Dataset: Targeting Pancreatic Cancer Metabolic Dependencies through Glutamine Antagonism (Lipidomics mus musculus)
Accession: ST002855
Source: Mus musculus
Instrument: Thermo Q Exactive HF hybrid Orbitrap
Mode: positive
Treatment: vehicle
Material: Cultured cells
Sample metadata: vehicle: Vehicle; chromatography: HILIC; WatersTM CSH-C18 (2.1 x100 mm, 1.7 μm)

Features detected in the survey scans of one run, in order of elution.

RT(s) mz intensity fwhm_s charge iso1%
866 702.5044 8.7e4 7 - -
866 854.6744 6.9e4 4 - -
866 801.5589 6.3e4 14 - -
866 876.6064 5.5e4 6 - -
866 833.6833 4.2e4 7 - -
866 806.6028 3.6e4 7 - -
866 687.4498 2.6e4 52 - -
866 520.3112 2.4e4 33 - -
867 802.5719 1.4e5 6 - -
867 810.6367 1.1e5 6 - -
867 852.5613 7.7e4 6 - -
867 824.5531 4.5e4 7 - -
867 733.5935 3.5e4 4 - -
867 587.5394 3.0e4 8 - -
867 619.5162 2.7e4 33 - -
869 524.5035 1.1e5 4 - -
869 684.5562 9.0e4 5 - -
869 792.5508 6.0e4 5 1 43
869 826.6313 5.4e4 4 - -
869 1474.1558 2.3e4 5 - -
869 421.3217 2.0e4 33 - -
869 458.4200 1.7e4 8 - -
869 584.5612 1.7e4 8 - -
869 816.5878 1.5e4 7 - -
869 455.3117 1.5e4 8 - -
870 909.2388 1.1e5 7 1 63
870 908.2382 1.0e5 8 - -
870 831.4843 7.8e4 6 - -
870 860.6132 6.6e4 5 - -
870 949.2646 5.5e4 8 1 78
870 1454.0914 5.1e4 6 - -
870 740.5591 4.8e4 7 1 35
870 1267.8509 3.7e4 8 - -
870 1478.0882 3.1e4 10 - -
870 1452.0730 3.1e4 10 - -
870 613.4795 3.1e4 7 - -
870 614.4834 2.4e4 7 - -
870 729.4975 2.2e4 8 - -
870 865.6504 2.1e4 7 - -
870 501.4989 1.9e4 53 - -
871 834.5979 1.3e5 6 - -
871 796.5222 1.1e5 6 - -
871 800.5564 1.1e5 6 - -
871 758.5693 9.5e4 7 1 33
871 618.5124 6.7e4 51 - -
871 822.5380 3.5e4 16 - -
871 783.5709 2.9e4 8 - -
871 479.3923 1.8e4 49 - -
871 1475.0592 1.6e4 7 - -
873 772.5222 1.7e5 6 1 50
873 678.5438 1.7e5 4 - -
873 623.5220 1.1e5 6 - -
873 521.4538 6.0e4 6 - -
873 857.4999 4.4e4 6 1 45
873 499.4719 3.9e4 7 - -
873 481.4613 3.1e4 14 - -
873 599.4604 2.0e4 31 - -
874 649.5383 5.6e4 14 - -
874 686.4487 3.4e4 61 - -
874 512.5036 2.0e4 20 - -
875 833.5000 7.9e4 6 - -
875 547.4698 4.8e4 13 - -
875 821.6223 4.2e4 19 - -
875 681.5781 1.9e4 34 - -
877 784.5826 1.8e5 8 - -
877 754.2811 1.4e5 9 1 77
877 742.5746 1.2e5 8 1 45
877 1430.0905 1.1e5 4 1 96
877 784.6219 1.1e5 6 - -
877 429.0884 1.1e5 10 - -
877 740.2656 8.4e4 6 1 41
877 1457.1094 7.0e4 6 - -
877 525.4877 5.8e4 12 1 38
877 712.2338 5.3e4 8 1 55
877 410.2381 3.5e4 17 - -
877 668.2626 3.4e4 12 - -
877 859.5161 3.0e4 13 - -
877 700.2341 2.7e4 12 - -
877 359.0280 2.4e4 8 - -
877 441.2973 2.1e4 46 - -
877 470.4203 2.1e4 57 - -
877 356.3350 2.0e4 39 - -
879 523.4719 9.9e4 8 - -
879 589.5549 9.5e4 7 - -
879 669.1780 3.5e4 12 - -
879 794.5846 3.4e4 27 - -
879 507.4771 3.2e4 12 - -
879 356.0689 2.6e4 15 - -
879 602.5185 2.2e4 45 - -
879 431.0851 2.2e4 9 - -
880 522.5970 1.5e5 13 1 51
880 796.5847 1.2e5 6 1 53
880 868.5565 9.2e4 7 1 64
880 921.5911 7.7e4 11 1 63
880 394.3465 3.2e4 305 - -
880 430.4333 2.5e4 19 - -
880 420.2783 2.4e4 45 - -
880 642.4406 2.1e4 20 - -
882 792.5510 1.3e5 4 - -
882 634.5404 1.0e5 9 1 62
882 864.6469 9.3e4 6 - -
882 740.5591 8.4e4 4 - -
882 567.4978 8.1e4 6 - -
882 918.6291 7.0e4 6 1 58
882 639.4954 5.9e4 5 - -
882 823.6071 5.5e4 9 - -
882 891.6093 3.5e4 4 - -
882 809.6199 3.5e4 10 - -
882 533.4928 2.2e4 8 - -
882 666.4637 1.8e4 21 - -
883 660.5566 1.7e5 6 1 47
883 625.5513 1.7e5 6 1 41
883 892.6083 1.1e5 9 - -
883 605.4545 9.3e4 6 1 41
883 674.4583 3.1e4 5 - -
883 744.1694 2.4e4 17 - -
883 1183.7952 1.4e4 9 - -
885 665.5119 9.0e4 7 - -
885 820.6192 8.7e4 19 - -
885 844.6397 8.4e4 5 - -
885 538.1616 5.3e4 82 - -
885 977.5908 2.4e4 6 - -
885 1188.7507 1.4e4 8 - -
886 575.5035 1.9e5 5 1 47
886 786.6370 1.7e5 11 1 52
886 782.6037 1.5e5 8 1 51
886 631.4701 1.2e5 5 1 33
886 593.5142 5.0e4 6 - -
886 849.6778 2.9e4 14 - -
886 867.5813 2.7e4 5 - -
886 673.4539 2.2e4 14 - -
886 603.4621 1.9e4 44 - -
886 568.5298 1.8e4 5 - -
886 870.6559 1.8e4 6 - -
887 1188.3536 1.9e5 5 1 100
887 1187.3527 1.4e5 4 - -
887 846.6362 6.8e4 5 - -
887 572.4495 3.1e4 27 - -
887 573.4850 2.7e4 19 - -
887 724.5161 2.4e4 43 - -
887 808.6187 2.3e4 11 - -
887 1182.7916 2.2e4 9 - -
887 630.5441 2.1e4 5 - -
887 675.5539 1.8e4 15 - -
887 574.4878 1.8e4 6 - -
887 360.3621 1.4e4 26 - -
888 822.6371 6.8e4 5 1 49
888 776.6165 6.1e4 9 1 62
888 862.6292 4.0e4 6 1 67
888 613.4761 2.3e4 30 - -
890 796.6207 1.6e5 5 1 51
890 451.4119 3.7e4 47 - -
890 704.5225 2.5e4 26 1 56
890 607.3918 1.4e4 25 - -
890 435.2952 1.4e4 11 - -
891 804.6331 1.7e5 4 1 46
891 875.5105 1.6e5 6 1 54
891 605.5504 1.6e5 6 - -
891 611.6086 1.2e5 6 - -
891 782.6498 1.0e5 6 1 76
891 853.5290 8.5e4 6 - -
891 794.5666 6.7e4 7 1 66
891 776.5570 6.1e4 7 - -
891 537.8791 5.9e4 7 - -
891 822.6005 5.8e4 6 - -
891 601.5197 4.0e4 7 - -
891 618.5457 4.0e4 7 - -
891 457.4613 3.6e4 51 - -
891 816.5487 3.5e4 8 - -
891 607.2099 3.2e4 12 - -
891 460.4721 2.2e4 46 - -
891 767.5826 2.2e4 34 - -
891 573.4530 2.2e4 21 - -
891 590.4971 1.7e4 14 - -
891 799.5103 1.7e4 40 - -
891 430.0882 1.7e4 13 - -
891 795.5884 1.6e4 9 - -
891 478.1778 1.5e4 29 - -
893 756.6344 1.4e5 4 - -
893 809.6506 1.0e5 6 1 43
893 738.5410 6.2e4 9 - -
893 872.6377 5.4e4 7 1 64
893 665.2631 4.9e4 9 1 54
893 608.2109 3.3e4 9 - -
893 548.9160 3.0e4 72 - -
893 760.5240 2.7e4 11 - -
893 479.4434 2.4e4 30 - -
893 539.1629 2.4e4 20 - -
893 414.2694 1.8e4 21 - -
893 534.4517 1.8e4 21 - -
893 714.5879 1.6e4 17 - -
893 547.4001 1.5e4 17 - -
893 767.5565 1.4e4 23 - -
893 842.5795 1.4e4 15 - -
894 846.6208 1.4e5 7 1 55
894 783.6347 6.3e4 6 - -
894 677.5836 4.6e4 7 1 43
894 868.6019 3.9e4 5 - -
894 356.2910 1.4e4 13 - -
895 635.5222 1.7e5 4 - -
895 641.5118 1.4e5 7 1 51
895 613.5404 1.3e5 4 - -
895 835.6659 7.9e4 12 1 50
895 638.6085 7.9e4 8 1 42
895 618.5821 7.1e4 4 - -
895 848.6526 6.2e4 5 1 59
895 564.5351 6.1e4 5 1 49
895 622.5883 5.6e4 5 - -
895 640.5639 5.3e4 4 - -
895 808.6662 5.3e4 6 1 50
895 657.4863 1.9e4 9 - -
895 894.6253 1.7e4 12 - -
895 614.4824 1.6e4 18 - -
897 746.6062 1.1e5 6 1 41
897 831.6954 7.7e4 5 - -
897 906.6285 6.2e4 4 - -
897 668.6192 3.4e4 11 - -
897 577.5190 2.3e4 8 - -
898 778.5724 1.1e5 6 1 61
898 740.5568 7.9e4 5 1 37
898 820.6196 7.3e4 5 - -
898 803.6598 6.2e4 4 - -
898 800.5543 5.5e4 6 1 51
898 647.5014 4.1e4 4 - -
898 385.2734 3.6e4 12 - -
898 762.5386 3.1e4 5 - -
898 521.1182 1.5e4 25 - -
899 782.6063 1.8e5 5 1 67
899 828.6474 1.1e5 6 1 52
899 982.2574 1.0e5 8 1 81
899 795.6349 9.4e4 5 - -
899 804.5889 9.2e4 5 - -
899 744.5907 8.1e4 10 1 38
899 1023.2843 6.4e4 9 1 94
899 879.5811 5.5e4 8 1 51
899 866.6640 3.1e4 18 1 56
899 561.4854 2.5e4 6 - -
899 361.2346 2.3e4 27 - -
900 780.5901 1.8e5 5 1 61
900 802.5732 4.7e4 8 1 58
900 824.6138 4.1e4 12 1 61
900 824.5538 2.5e4 8 - -
900 539.5037 2.4e4 10 - -
902 570.5472 1.7e5 5 - -
902 776.5564 1.2e5 5 - -
902 825.6843 4.3e4 5 - -
902 572.5249 3.6e4 6 - -
902 666.5825 2.2e4 9 - -
902 369.3512 1.5e4 10 - -
902 560.9495 1.4e4 26 - -
903 646.6112 1.3e5 5 - -
903 855.5811 1.1e5 7 - -
903 604.5783 8.4e4 5 - -
903 679.4316 8.2e4 10 1 51
903 662.5723 6.6e4 7 - -
903 626.5141 6.0e4 8 - -
903 648.6036 4.0e4 8 - -
903 737.4845 3.3e4 10 - -
903 563.5034 2.8e4 7 - -
903 556.5300 2.0e4 41 - -
903 521.4541 1.8e4 32 - -
903 742.2637 1.6e4 10 - -
903 757.2798 1.5e4 13 - -
903 766.5342 1.4e4 13 - -
904 822.6346 1.6e5 13 1 62
904 598.5408 1.5e5 7 1 41
904 587.5487 1.2e5 8 - -
904 652.6718 9.7e4 8 1 41
904 603.4962 9.3e4 7 1 38
904 590.5501 3.5e4 8 - -
904 638.6559 2.2e4 12 - -
904 684.5770 1.9e4 9 - -
904 741.2659 1.7e4 9 - -
904 533.4145 1.5e4 15 - -
906 627.5347 1.7e5 4 - -
906 685.5883 1.1e5 5 - -
906 666.6875 1.1e5 5 1 45
906 686.5915 8.1e4 4 - -
906 832.6908 5.9e4 6 1 59
906 812.5932 4.6e4 8 - -
906 966.5744 4.1e4 8 1 50
906 878.6224 4.1e4 6 - -
906 907.6119 3.4e4 11 - -
906 812.6531 3.2e4 16 - -
906 806.6467 3.0e4 9 - -
906 784.6654 2.4e4 6 - -
906 665.5822 2.4e4 13 - -
906 517.4252 2.1e4 33 - -
907 624.5563 1.4e5 7 1 40
907 670.5772 1.3e5 6 1 41
907 675.5328 1.2e5 5 1 47
907 824.6544 8.7e4 8 1 59
907 854.5779 8.0e4 7 - -
907 653.5506 7.9e4 4 - -
907 629.5116 7.6e4 7 1 41
907 711.6034 7.2e4 5 1 47
907 804.5870 6.4e4 5 - -
907 939.5550 3.9e4 7 1 62
907 872.6045 1.7e4 7 - -
908 1220.3452 1.6e5 5 1 101
908 1261.3714 1.3e5 5 1 108
908 1265.3686 7.3e4 4 - -
908 531.4405 3.9e4 97 - -
908 620.5615 1.5e4 6 - -
909 778.5718 1.2e5 5 1 45
909 686.5720 9.7e4 5 - -
909 691.5267 5.2e4 5 - -
909 800.5546 5.2e4 5 1 57
909 599.5010 4.2e4 7 - -
909 577.5189 4.1e4 5 - -
909 594.5456 2.9e4 7 - -
909 615.1792 1.9e4 30 - -
909 627.4923 1.8e4 9 - -
909 620.5978 1.6e4 5 - -
909 728.6029 1.6e4 9 - -
909 782.5706 1.3e4 5 - -
911 850.6719 1.4e5 8 1 56
911 828.6928 1.3e5 5 - -
911 801.6835 1.1e5 5 - -
911 798.6022 6.4e4 4 1 54
911 760.5848 4.7e4 7 1 44
911 586.4650 2.2e4 24 - -
912 574.5169 8.0e4 8 - -
912 639.6401 7.6e4 7 - -
912 361.2733 7.0e4 5 - -
912 859.5160 6.8e4 5 - -
912 618.5456 6.6e4 7 - -
912 653.6560 5.5e4 7 - -
912 848.6501 4.0e4 7 - -
912 589.4939 4.0e4 16 - -
912 589.5572 2.2e4 12 - -
912 371.1625 2.0e4 30 - -
912 414.2695 1.4e4 13 - -
913 636.5561 1.6e5 6 1 48
913 641.5117 1.0e5 4 - -
913 729.4976 3.1e4 29 - -
913 384.2072 2.9e4 174 - -
913 589.4467 2.5e4 41 - -
913 538.5386 1.8e4 34 - -
915 814.2841 9.1e4 6 1 54
915 762.6365 7.7e4 8 1 53
915 415.0363 6.8e4 6 - -
915 917.6688 6.4e4 8 1 73
915 503.1069 5.4e4 6 - -
915 978.6019 3.6e4 13 - -
915 914.6259 3.2e4 10 - -
915 359.0279 2.1e4 14 - -
915 385.2259 2.0e4 57 - -
915 511.4721 1.4e4 38 - -
917 851.6390 2.0e5 7 1 64
917 790.6311 1.6e5 7 - -
917 893.6244 1.1e5 7 - -
917 864.6450 9.4e4 9 - -
917 823.6623 9.3e4 9 - -
917 911.6511 6.9e4 10 - -
917 426.3190 4.3e4 11 - -
917 591.5706 4.0e4 8 - -
917 430.0883 2.7e4 24 - -
917 534.3272 2.7e4 17 - -
917 438.3788 2.5e4 112 - -
917 482.4050 1.7e4 125 - -
917 759.5229 1.7e4 11 - -
917 722.5265 1.6e4 21 - -
918 590.5342 1.4e5 22 - -
918 838.6290 1.1e5 9 1 75
918 865.6487 9.8e4 7 - -
918 529.4615 8.7e4 49 1 39
918 419.3515 7.2e4 10 - -
918 776.5539 6.5e4 9 1 56
918 868.6127 5.3e4 11 - -
918 520.3115 4.5e4 12 - -
918 360.3104 3.7e4 43 - -
918 852.6809 3.5e4 12 - -
918 786.6351 3.5e4 13 - -
918 952.5867 3.4e4 8 - -
918 895.1268 2.6e4 8 - -
918 421.3223 2.5e4 260 - -
918 473.3986 2.5e4 7 - -
918 596.5919 2.1e4 37 - -
918 435.2121 2.0e4 13 - -
918 405.2457 1.8e4 126 - -
920 687.6031 1.9e5 5 1 47
920 620.5611 1.9e5 4 1 38
920 475.4144 1.4e5 17 1 40
920 839.6993 1.4e5 7 1 61
920 661.5877 9.1e4 4 - -
920 979.6047 4.5e4 10 1 52
920 728.4953 4.1e4 85 - -
920 923.6063 3.8e4 7 - -
920 888.6102 2.6e4 6 - -
920 424.2674 2.6e4 119 - -
920 650.5721 2.2e4 12 - -
921 455.1884 1.8e5 18 - -
921 551.5032 1.7e5 7 1 41
921 611.5721 1.3e5 7 - -
921 570.5455 1.1e5 11 - -
921 868.6786 1.0e5 7 - -
921 672.5929 9.1e4 5 - -
921 655.5658 7.3e4 5 - -
921 627.5669 4.7e4 5 - -
